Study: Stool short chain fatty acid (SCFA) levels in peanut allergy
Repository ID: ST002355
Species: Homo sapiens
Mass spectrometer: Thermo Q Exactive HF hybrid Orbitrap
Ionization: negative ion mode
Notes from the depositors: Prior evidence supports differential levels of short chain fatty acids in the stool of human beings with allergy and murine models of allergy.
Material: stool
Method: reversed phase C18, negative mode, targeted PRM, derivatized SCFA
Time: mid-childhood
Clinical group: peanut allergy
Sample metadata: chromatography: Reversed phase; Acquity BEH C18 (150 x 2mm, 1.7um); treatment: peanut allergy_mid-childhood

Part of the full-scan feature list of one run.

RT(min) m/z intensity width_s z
9.92 234.7613 7.0e3 4 -
9.92 180.9292 7.0e3 11 -
9.92 160.9146 6.7e3 72 -
9.92 287.9057 6.4e3 20 -
9.92 249.9048 6.2e3 25 -
9.92 367.9067 5.6e3 2 -
9.92 274.8857 5.4e3 1 -
9.92 297.0614 1.7e4 6 -
9.92 309.8798 8.6e3 77 -
9.92 207.9756 7.5e3 27 -
9.92 269.1397 6.3e3 9 -
9.92 394.9535 5.7e3 2 -
9.92 425.0965 5.1e3 1 -
9.93 235.8615 9.8e3 10 -
9.93 279.9547 7.9e3 46 -
9.93 358.8611 5.6e3 21 -
9.93 159.8930 5.5e3 2 -
9.93 213.0223 7.3e3 24 -
9.93 468.8969 6.4e3 4 -
9.93 322.9044 5.9e3 6 -
9.93 219.8451 5.1e3 3 -
9.94 273.1710 5.8e3 3 -
9.94 381.1148 5.4e3 10 -
9.94 444.8915 6.2e3 11 -
9.94 356.8309 5.8e3 7 -
9.94 351.9010 5.0e3 4 -
9.94 182.9879 5.0e3 12 -
9.95 253.9036 6.0e3 22 -
9.95 379.1765 1.2e4 3 -
9.95 381.1922 1.0e4 5 -
9.95 431.2291 5.2e3 3 -
9.96 441.1531 6.8e3 2 -
9.96 242.8747 9.8e3 6 -
9.96 162.8926 6.0e3 47 -
9.96 210.9832 5.6e3 5 -
9.96 385.1331 1.1e4 3 -
9.96 308.1254 1.0e4 3 -
9.96 333.1712 5.5e3 2 -
9.97 185.0813 6.6e3 43 -
9.98 223.9018 7.7e3 70 -
9.98 171.8312 7.4e3 8 -
9.98 235.9906 9.4e3 8 -
9.98 478.1623 7.5e3 2 -
9.98 207.0507 5.0e3 5 -
9.99 297.2442 1.7e4 6 -
9.99 257.1759 5.6e3 4 -
9.99 218.9340 5.6e3 9 -
9.99 215.1649 5.2e3 2 -
9.99 425.0965 5.1e3 3 -
9.99 312.1359 1.2e4 6 -
9.99 190.9477 7.5e3 2 -
9.99 385.9393 6.7e3 13 -
9.99 337.8893 5.3e3 3 -
10.00 331.0799 1.1e4 3 -
10.00 325.9012 8.8e3 33 -
10.00 379.1200 8.2e3 8 -
10.00 336.1760 2.8e4 5 1
10.00 248.9094 5.6e3 4 -
10.01 328.1306 2.0e4 3 -
10.01 391.1263 9.7e3 3 -
10.01 364.1075 7.4e3 2 -
10.01 310.1565 5.1e3 10 -
10.01 374.1361 1.1e4 3 -
10.01 193.9317 6.9e3 45 -
10.02 159.9383 5.6e3 5 -
10.02 230.9088 5.1e3 3 -
10.02 345.1556 1.8e4 5 -
10.02 297.0618 1.6e4 7 -
10.02 375.1816 1.5e4 3 -
10.02 397.1636 9.9e3 2 -
10.03 190.8878 6.0e3 4 -
10.03 388.1155 5.7e3 2 -
10.03 316.9062 5.2e3 4 -
10.03 174.9141 1.2e4 7 -
10.03 345.1711 1.0e4 5 -
10.03 171.8312 9.0e3 5 -
10.03 383.2079 7.5e3 3 -
10.04 437.8488 5.6e3 17 -
10.04 411.8551 5.1e3 5 -
10.05 356.9243 5.3e3 6 -
10.05 172.8295 5.1e3 2 -
10.05 314.0785 6.0e3 2 -
10.05 264.9095 5.4e3 2 -
10.06 235.8613 9.4e3 10 -
10.06 468.8970 7.4e3 4 -
10.06 266.9101 5.7e3 8 -
10.06 387.1148 5.0e3 7 -
10.06 190.9482 1.9e4 7 -
10.06 180.9291 6.7e3 11 -
10.06 284.9248 6.5e3 47 -
10.06 243.9560 5.0e3 3 -
10.07 249.9048 6.0e3 8 -
10.07 171.8310 7.6e3 2 -
10.08 443.1689 1.7e4 3 -
10.08 255.1061 1.0e4 4 -
10.08 490.1263 5.8e3 1 -
10.08 381.1357 2.2e4 4 -
10.08 169.0498 5.0e3 4 -
10.09 210.0959 1.7e4 5 -
10.09 190.0140 6.9e3 4 -
10.09 387.1487 5.3e3 3 -
10.10 282.9366 6.2e3 25 -
10.10 207.0506 5.9e3 12 -
10.10 203.0560 5.1e3 3 -
10.10 345.9019 5.9e3 17 -
10.10 257.1395 5.6e3 10 -
10.10 311.8336 5.2e3 2 -
10.10 313.1755 5.2e3 5 -
10.10 192.9450 5.2e3 1 -
10.11 215.9298 2.2e4 3 -
10.11 217.9278 2.0e4 3 -
10.11 174.9963 1.2e4 8 -
10.11 256.9390 7.4e3 11 -
10.11 463.1391 6.0e3 10 -
10.11 257.1759 5.8e3 10 -
10.11 373.1503 5.7e3 5 -
10.11 237.9243 5.2e3 5 -
10.11 342.8215 1.4e4 4 -
10.11 338.8258 1.4e4 4 -
10.11 225.9154 6.2e3 6 -
10.11 179.9020 6.2e3 13 -
10.11 288.9006 5.9e3 28 -
10.11 204.9562 5.6e3 7 -
10.11 337.8891 5.3e3 6 -
10.11 222.9108 5.1e3 6 -
10.12 299.1601 2.7e4 5 -
10.12 393.0804 7.9e3 2 -
10.12 430.9286 7.4e3 7 -
10.12 215.0921 5.9e3 6 -
10.12 283.1011 5.9e3 6 -
10.12 458.8619 5.5e3 7 -
10.12 316.8875 5.2e3 2 -
10.12 330.0845 2.4e4 3 -
10.12 343.1222 2.0e4 5 -
10.12 339.1449 8.6e3 10 -
10.12 248.9095 5.9e3 9 -
10.13 351.1240 2.7e4 2 1
10.13 341.0950 1.1e4 2 -
10.13 171.8311 9.0e3 7 -
10.13 368.1140 7.7e3 2 -
10.14 423.1463 1.5e4 5 -
10.14 227.0419 1.1e4 3 -
10.14 342.1463 5.8e3 2 -
10.14 409.1669 5.1e3 2 -
10.14 336.8559 5.0e3 2 -
10.14 165.0427 1.4e4 3 -
10.14 288.9535 7.0e3 43 -
10.14 274.8858 6.0e3 24 -
10.15 299.1864 8.0e3 6 -
10.15 371.1899 1.0e4 4 -
10.15 435.1064 8.7e3 3 -
10.15 444.8915 5.4e3 3 -
10.15 365.8893 5.3e3 4 -
10.16 264.0562 2.6e4 3 -
10.16 166.0501 2.1e4 21 -
10.16 297.2440 1.7e4 8 -
10.16 339.1273 1.7e4 4 -
10.16 181.0158 7.5e3 15 -
10.16 363.9526 6.4e3 2 -
10.16 392.8698 5.0e3 3 -
10.16 310.1566 5.0e3 11 -
10.16 361.9549 8.4e3 3 -
10.16 287.9057 5.7e3 13 -
10.16 322.9044 5.1e3 4 -
10.17 431.1325 8.1e3 2 -
10.17 320.8712 7.4e3 13 -
10.17 269.1396 1.1e4 5 -
10.18 297.1291 1.7e4 3 -
10.18 289.0906 1.6e4 3 -
10.18 203.0559 7.1e3 7 -
10.18 401.1231 6.0e3 8 -
10.18 228.9939 5.7e3 4 -
10.18 382.1391 5.4e3 2 -
10.18 267.1439 1.4e4 13 -
10.18 243.1237 7.3e3 18 -
10.18 171.0192 5.2e3 6 -
10.19 171.8313 8.3e3 3 -
10.19 243.9560 5.5e3 5 -
10.19 393.1535 1.1e4 3 -
10.19 347.1478 8.9e3 5 -
10.19 416.1832 7.3e3 2 -
10.19 415.1357 5.7e3 2 -
10.19 377.2732 5.0e3 3 -
10.19 333.1356 2.5e4 16 -
10.19 297.0615 2.0e4 5 -
10.19 174.9140 1.2e4 5 -
10.19 309.1709 1.1e4 4 -
10.19 235.8612 8.8e3 5 -
10.19 169.0862 8.2e3 11 -
10.19 190.9483 7.2e3 3 -
10.19 252.8832 6.8e3 2 -
10.19 341.1961 6.8e3 43 -
10.19 180.9291 6.7e3 5 -
10.19 254.9057 5.9e3 5 -
10.20 491.0871 5.8e3 3 -
10.20 171.0267 5.7e3 5 -
10.20 366.8749 5.3e3 10 -
10.20 301.0577 1.0e4 3 -
10.20 317.1084 8.1e3 5 -
10.20 449.1234 5.0e3 3 -
